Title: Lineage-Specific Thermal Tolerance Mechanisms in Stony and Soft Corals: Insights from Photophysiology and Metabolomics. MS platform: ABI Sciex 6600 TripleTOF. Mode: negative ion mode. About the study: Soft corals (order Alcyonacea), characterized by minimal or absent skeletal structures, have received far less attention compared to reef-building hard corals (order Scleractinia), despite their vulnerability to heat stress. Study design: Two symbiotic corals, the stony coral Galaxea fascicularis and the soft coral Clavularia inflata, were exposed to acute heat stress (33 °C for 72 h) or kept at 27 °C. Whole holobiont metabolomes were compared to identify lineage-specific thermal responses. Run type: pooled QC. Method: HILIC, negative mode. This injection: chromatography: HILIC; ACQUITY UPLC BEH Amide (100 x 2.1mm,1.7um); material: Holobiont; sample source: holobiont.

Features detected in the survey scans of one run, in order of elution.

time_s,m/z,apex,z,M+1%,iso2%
169,790.305,2.6e3,-,-,-
169,772.331,2.3e3,-,-,-
169,268.092,2.3e3,-,-,-
169,788.306,2.2e3,-,-,-
170,582.128,2.2e4,1,31,15
170,501.253,1.7e4,1,24,-
170,355.126,1.7e4,-,-,-
170,721.149,1.6e4,1,55,62
170,319.150,1.4e4,-,-,-
170,516.125,8.7e3,1,26,-
170,414.188,7.5e3,-,-,-
170,561.325,7.1e3,-,-,-
170,357.123,6.0e3,-,-,-
170,359.064,4.7e3,-,-,-
170,640.074,3.5e3,-,-,-
170,789.175,3.2e3,-,-,-
170,677.141,3.0e3,-,-,-
170,253.039,2.9e3,-,-,-
170,525.232,2.6e3,-,-,-
170,428.128,2.2e3,-,-,-
171,297.028,3.9e4,1,15,-
171,698.518,8.1e3,1,45,-
171,441.303,5.2e3,-,-,-
171,639.240,5.0e3,-,-,-
171,345.127,4.8e3,-,-,-
171,152.935,2.6e3,-,-,-
171,489.161,2.3e3,-,-,-
171,457.225,2.2e3,-,-,-
171,430.252,1.5e4,-,-,-
171,466.091,9.6e3,1,25,-
171,484.154,7.6e3,1,30,37
171,355.990,4.2e3,-,-,-
171,642.387,2.8e3,-,-,-
171,463.062,2.3e3,-,-,-
171,693.125,2.2e3,-,-,-
172,242.065,4.4e4,1,14,-
172,260.076,2.8e4,1,15,5
172,992.553,1.4e4,-,-,-
172,210.039,5.6e3,-,-,-
172,353.996,3.8e3,-,-,-
172,657.286,2.5e3,-,-,-
172,198.075,2.2e3,-,-,-
173,273.107,4.0e4,-,-,-
173,241.081,2.0e4,-,-,-
173,555.135,1.4e4,1,27,-
173,197.092,1.3e4,-,-,-
173,755.482,6.9e3,1,44,45
173,213.087,4.7e3,-,-,-
173,498.138,3.1e3,-,-,-
173,478.308,2.8e3,-,-,-
173,766.186,2.6e3,-,-,-
173,601.254,2.4e3,-,-,-
173,181.060,2.3e3,-,-,-
173,505.334,1.7e4,1,31,-
173,354.984,5.0e3,-,-,-
173,356.980,4.9e3,-,-,-
173,462.985,4.3e3,-,-,-
173,515.986,3.2e3,-,-,-
173,407.986,2.9e3,-,-,-
173,303.976,2.9e3,-,-,-
173,192.065,2.7e3,-,-,-
173,837.995,2.7e3,-,-,-
173,358.978,2.4e3,-,-,-
173,517.985,2.3e3,-,-,-
173,411.979,2.2e3,-,-,-
173,582.371,2.2e3,-,-,-
173,464.982,2.2e3,-,-,-
174,742.451,2.6e4,1,43,44
174,738.421,1.4e4,1,41,51
174,437.202,7.6e3,-,-,-
174,575.207,7.4e3,-,-,-
174,468.063,4.9e3,-,-,-
174,683.193,4.7e3,1,49,-
174,712.397,3.7e3,-,-,-
174,297.144,2.8e3,-,-,-
175,366.126,1.0e4,-,-,-
175,429.291,1.0e4,-,-,-
175,393.108,5.8e3,-,-,-
175,521.220,4.6e3,-,-,-
175,503.317,4.1e3,-,-,-
175,710.389,4.0e3,-,-,-
175,410.116,3.4e3,-,-,-
175,670.261,2.4e3,-,-,-
175,564.304,2.2e3,-,-,-
175,606.322,2.6e4,1,37,39
175,654.287,1.8e4,1,27,78
175,706.228,1.6e4,1,43,104
175,716.436,1.0e4,1,42,-
175,714.418,8.7e3,-,-,-
175,710.225,7.0e3,-,-,-
175,562.300,6.6e3,-,-,-
175,346.102,6.4e3,-,-,-
175,280.116,3.2e3,-,-,-
175,569.152,3.0e3,-,-,-
175,769.402,2.9e3,-,-,-
175,433.179,2.1e3,-,-,-
176,542.331,4.4e4,1,27,-
176,692.249,4.3e4,1,46,49
176,690.252,3.8e4,1,52,-
176,577.294,3.4e4,1,46,-
176,487.235,3.2e4,1,19,-
176,632.306,2.6e4,1,34,75
176,1157.690,2.2e4,1,65,73
176,266.101,1.8e4,-,-,-
176,594.432,1.4e4,1,29,-
176,314.086,1.4e4,-,-,-
176,327.229,9.3e3,-,-,-
176,715.438,7.8e3,-,-,-
176,641.494,5.9e3,1,34,-
176,696.246,5.2e3,1,49,-
176,419.165,5.0e3,-,-,-
176,718.314,4.6e3,-,-,-
176,994.524,3.4e3,-,-,-
176,566.376,3.2e3,-,-,-
176,328.226,3.2e3,-,-,-
176,537.256,3.0e3,-,-,-
176,448.141,2.8e3,-,-,-
176,375.135,2.5e3,-,-,-
176,535.275,2.3e3,-,-,-
177,1025.667,3.0e4,1,61,22
177,477.303,1.8e4,-,-,-
177,545.344,9.8e3,-,-,-
177,540.315,8.5e3,-,-,-
177,316.163,6.3e3,-,-,-
177,626.340,3.7e3,-,-,-
177,636.301,3.2e3,-,-,-
177,642.415,2.9e3,-,-,-
177,353.983,2.3e3,-,-,-
177,174.039,3.4e4,-,-,-
177,492.340,3.1e4,1,30,-
177,655.475,2.6e4,1,40,-
177,325.199,2.3e4,1,17,-
177,276.060,2.1e4,-,-,-
177,1047.514,1.9e4,1,69,-
177,322.101,1.7e4,-,-,-
177,359.125,1.1e4,-,-,-
177,478.317,9.3e3,-,-,-
177,130.050,8.4e3,-,-,-
177,941.601,7.8e3,1,53,-
177,376.183,7.6e3,-,-,-
177,361.173,7.1e3,-,-,-
177,457.295,6.0e3,-,-,-
177,580.303,5.9e3,-,-,-
177,496.136,5.7e3,-,-,-
177,765.429,5.0e3,-,-,-
177,691.174,4.9e3,-,-,-
177,1023.656,4.7e3,-,-,-
177,502.283,4.6e3,-,-,-
177,541.119,4.6e3,-,-,-
177,443.210,4.0e3,-,-,-
177,582.323,3.7e3,-,-,-
177,997.640,2.8e3,-,-,-
177,378.128,2.8e3,-,-,-
177,478.216,2.6e3,-,-,-
177,627.226,2.2e3,-,-,-
178,138.055,4.3e4,-,-,-
178,214.070,4.1e4,-,-,-
178,552.360,3.8e4,1,34,42
178,490.324,3.5e4,1,27,-
178,759.318,3.2e4,1,39,-
178,609.164,3.1e4,1,28,37
178,360.092,2.7e4,-,-,-
178,243.169,2.5e4,-,-,-
178,182.044,2.3e4,-,-,-
178,331.112,2.2e4,-,-,-
178,196.060,2.0e4,-,-,-
178,669.491,1.9e4,1,36,-
178,755.413,1.8e4,1,31,-
178,957.467,1.6e4,1,58,54
178,427.288,1.1e4,-,-,-
178,250.038,1.0e4,-,-,-
178,170.081,6.8e3,-,-,-
178,492.231,6.5e3,-,-,-
178,1084.491,5.4e3,1,84,42
178,611.239,5.4e3,-,-,-
178,871.561,5.1e3,-,-,-
178,385.218,5.1e3,-,-,-
178,381.187,4.8e3,-,-,-
178,655.399,4.8e3,-,-,-
178,367.207,4.8e3,-,-,-
178,1050.518,4.1e3,-,-,-
178,1026.514,3.9e3,-,-,-
178,341.060,3.7e3,-,-,-
178,367.088,2.8e3,-,-,-
178,222.074,2.8e3,-,-,-
178,626.223,2.7e3,-,-,-
178,409.217,2.6e3,-,-,-
178,433.238,2.4e3,-,-,-
178,217.028,2.3e3,-,-,-
178,508.234,2.3e3,-,-,-
178,399.095,2.2e3,-,-,-
179,520.322,1.9e4,1,37,-
179,909.541,1.8e4,1,47,-
179,1007.495,1.5e4,1,61,92
179,354.163,9.6e3,-,-,-
179,594.357,7.9e3,-,-,-
179,576.279,7.8e3,-,-,-
179,843.531,5.3e3,-,-,-
179,1180.753,4.7e3,1,62,93
179,1005.474,3.7e3,-,-,-
179,584.336,3.6e3,-,-,-
179,666.230,3.3e3,-,-,-
179,999.657,3.2e3,-,-,-
179,514.300,4.0e4,1,28,-
179,614.386,6.1e3,-,-,-
179,534.269,5.4e3,-,-,-
179,364.066,5.4e3,-,-,-
179,195.974,5.2e3,-,-,-
179,409.981,4.5e3,-,-,-
179,193.977,4.0e3,-,-,-
179,301.980,3.5e3,-,-,-
179,1122.806,3.5e3,1,70,-
179,142.972,3.4e3,-,-,-
179,140.974,3.3e3,-,-,-
179,841.513,2.6e3,-,-,-
180,516.314,4.1e4,1,26,-
180,528.303,2.9e4,1,30,-
180,881.511,1.1e4,1,56,-
180,883.525,1.1e4,1,41,-
180,512.199,9.5e3,1,37,-
180,988.571,8.1e3,-,-,-
180,366.089,5.1e3,-,-,-
180,323.103,3.4e3,-,-,-
180,321.062,3.3e3,-,-,-
181,522.264,2.4e4,1,23,37
181,885.540,2.1e4,1,52,-
181,574.208,2.1e4,-,-,-
181,562.226,1.9e4,1,29,-
181,927.610,1.9e4,1,52,-
181,576.206,1.5e4,-,-,-
181,959.541,1.4e4,1,57,64
181,342.164,1.3e4,-,-,-
181,462.837,1.3e4,1,26,-
181,291.061,1.2e4,-,-,-
181,855.495,6.0e3,-,-,-
181,857.508,4.7e3,-,-,-
181,1082.492,4.1e3,-,-,-
181,503.282,3.8e3,-,-,-
181,629.459,2.7e3,-,-,-
181,1061.504,2.5e3,-,-,-
181,578.205,2.3e3,-,-,-
181,337.136,4.3e4,-,-,-
181,405.093,3.9e4,1,19,-
181,556.215,2.8e4,1,33,-
181,430.088,2.7e4,-,-,-
181,1045.511,2.6e4,1,65,-
181,369.224,2.4e4,1,18,-
181,450.159,1.5e4,-,-,-
181,577.292,1.4e4,-,-,-
181,1043.501,1.4e4,-,-,-
181,329.122,1.3e4,-,-,-
181,675.143,1.2e4,1,42,54
181,355.171,1.2e4,-,-,-
181,293.112,1.1e4,-,-,-
181,366.124,1.1e4,-,-,-
181,223.070,1.0e4,-,-,-
181,160.024,9.9e3,-,-,-
181,1049.517,9.6e3,-,-,-
181,1025.513,8.9e3,-,-,-
181,1083.486,8.0e3,-,-,-
181,300.038,7.8e3,-,-,-
181,554.293,7.7e3,-,-,-
181,652.255,7.2e3,-,-,-
181,361.120,6.7e3,-,-,-
181,153.066,6.0e3,-,-,-
181,977.485,5.8e3,-,-,-
181,148.006,5.7e3,-,-,-
181,985.554,5.1e3,-,-,-
181,274.037,4.5e3,-,-,-
181,973.517,3.6e3,-,-,-
181,477.266,3.2e3,-,-,-
181,822.557,3.0e3,-,-,-
181,397.184,2.6e3,-,-,-
182,838.552,3.9e4,1,52,16
182,532.296,3.6e4,1,26,-
182,555.135,2.5e4,-,-,-
182,899.580,2.1e4,1,51,-
182,987.669,1.9e4,1,52,-
182,1015.472,1.9e4,1,66,-
182,546.179,1.8e4,1,30,79
182,518.313,1.7e4,1,18,-
182,453.267,1.6e4,-,-,-
182,1055.458,1.6e4,1,59,56
182,534.196,1.5e4,1,19,-
182,474.338,1.4e4,-,-,-
182,572.375,1.3e4,-,-,-
182,252.062,1.1e4,-,-,-
182,283.091,1.1e4,-,-,-
182,460.277,1.1e4,1,27,-
182,975.482,1.1e4,-,-,-
182,1053.458,1.1e4,1,83,-
182,373.111,1.0e4,-,-,-
182,536.366,8.2e3,-,-,-
182,628.319,7.7e3,-,-,-
182,836.537,6.4e3,-,-,-
182,652.246,6.1e3,-,-,-
182,557.315,5.9e3,-,-,-
182,824.581,5.8e3,-,-,-
182,1041.494,4.8e3,-,-,-
182,223.118,3.7e3,-,-,-
182,1023.489,3.3e3,-,-,-
182,582.191,3.1e3,-,-,-
182,178.977,2.8e3,-,-,-
182,550.171,2.6e3,-,-,-
182,407.198,2.5e3,-,-,-
182,466.107,2.2e3,-,-,-
182,494.233,2.9e4,1,23,35
182,610.403,2.8e4,-,-,-
182,1027.433,2.8e4,-,-,-
182,1025.436,1.9e4,-,-,-
182,759.318,1.3e4,-,-,-
182,134.893,1.0e4,-,-,-
182,931.514,9.0e3,-,-,-
182,246.136,7.3e3,-,-,-
182,176.980,6.8e3,-,-,-
182,570.359,6.5e3,-,-,-
182,590.146,6.3e3,-,-,-
182,192.957,5.5e3,-,-,-
182,957.616,5.1e3,-,-,-
182,155.909,4.7e3,-,-,-
182,295.076,3.3e3,-,-,-
182,796.539,2.2e3,-,-,-
183,626.338,3.6e4,1,30,-
183,462.220,1.3e4,-,-,-
183,371.089,9.8e3,-,-,-
183,574.323,9.6e3,-,-,-
183,498.257,8.3e3,-,-,-
183,399.257,8.2e3,-,-,-
183,917.612,7.6e3,-,-,-
183,243.017,4.1e3,-,-,-
183,510.205,3.7e3,-,-,-
183,445.207,3.3e3,-,-,-
183,211.060,3.1e3,-,-,-
183,429.194,3.1e3,-,-,-
183,226.028,2.8e3,-,-,-
183,620.372,2.6e3,-,-,-
184,578.289,3.2e4,1,38,22
184,594.267,3.0e4,1,23,-
184,434.895,1.9e4,1,19,-
184,369.141,1.1e4,-,-,-
184,506.315,4.8e3,-,-,-
184,371.139,4.3e3,-,-,-
184,931.607,2.1e4,1,57,-
184,945.663,2.0e4,1,36,-
184,585.371,1.5e4,-,-,-
184,333.166,1.1e4,-,-,-
184,396.160,5.3e3,-,-,-
184,565.358,3.4e3,-,-,-
185,71.014,3.4e4,-,-,-
185,213.024,3.2e4,1,16,-
185,229.002,2.9e4,-,-,-
185,724.379,1.3e4,1,38,-
185,608.422,8.1e3,-,-,-
185,434.262,7.9e3,-,-,-
185,664.371,7.7e3,-,-,-
185,740.360,7.3e3,-,-,-
185,580.521,3.3e3,-,-,-
186,107.025,4.1e4,-,-,-
186,309.030,2.8e4,1,14,36
186,276.994,2.6e4,-,-,-
186,655.511,2.5e4,1,38,-
186,652.364,2.2e4,1,39,-
186,208.119,1.7e4,1,10,-
186,151.014,1.6e4,-,-,-
186,190.052,1.2e4,-,-,-
186,592.355,1.1e4,-,-,-
186,687.502,9.7e3,1,38,-
186,507.348,6.2e3,-,-,-
186,514.278,4.1e3,-,-,-
186,699.188,2.5e3,-,-,-
186,336.048,1.3e4,-,-,-
186,506.321,8.6e3,-,-,-
186,553.358,5.0e3,-,-,-
186,672.308,4.2e3,-,-,-
186,463.223,3.3e3,-,-,-
186,690.332,3.1e3,-,-,-
186,612.293,2.9e3,-,-,-
186,575.330,2.9e3,-,-,-
187,277.048,4.1e4,1,11,-
187,276.059,9.8e3,-,-,-
187,578.343,8.4e3,-,-,-
187,529.307,7.2e3,-,-,-
187,653.496,6.4e3,-,-,-
187,576.327,5.8e3,-,-,-
187,473.221,5.6e3,-,-,-
187,1150.874,5.2e3,-,-,-
187,603.345,4.8e3,1,46,-
187,250.037,4.6e3,-,-,-
187,433.179,4.4e3,-,-,-
187,1137.826,3.7e3,-,-,-
187,659.366,3.4e3,-,-,-
187,783.507,3.4e3,-,-,-
187,1025.630,2.5e3,-,-,-
187,491.242,2.2e3,-,-,-
187,444.282,2.2e3,-,-,-
188,571.385,3.9e4,-,-,-
188,696.352,3.7e4,1,48,-
188,710.403,3.4e4,1,49,26
188,160.024,2.9e4,-,-,-
188,1077.772,2.5e4,1,61,-
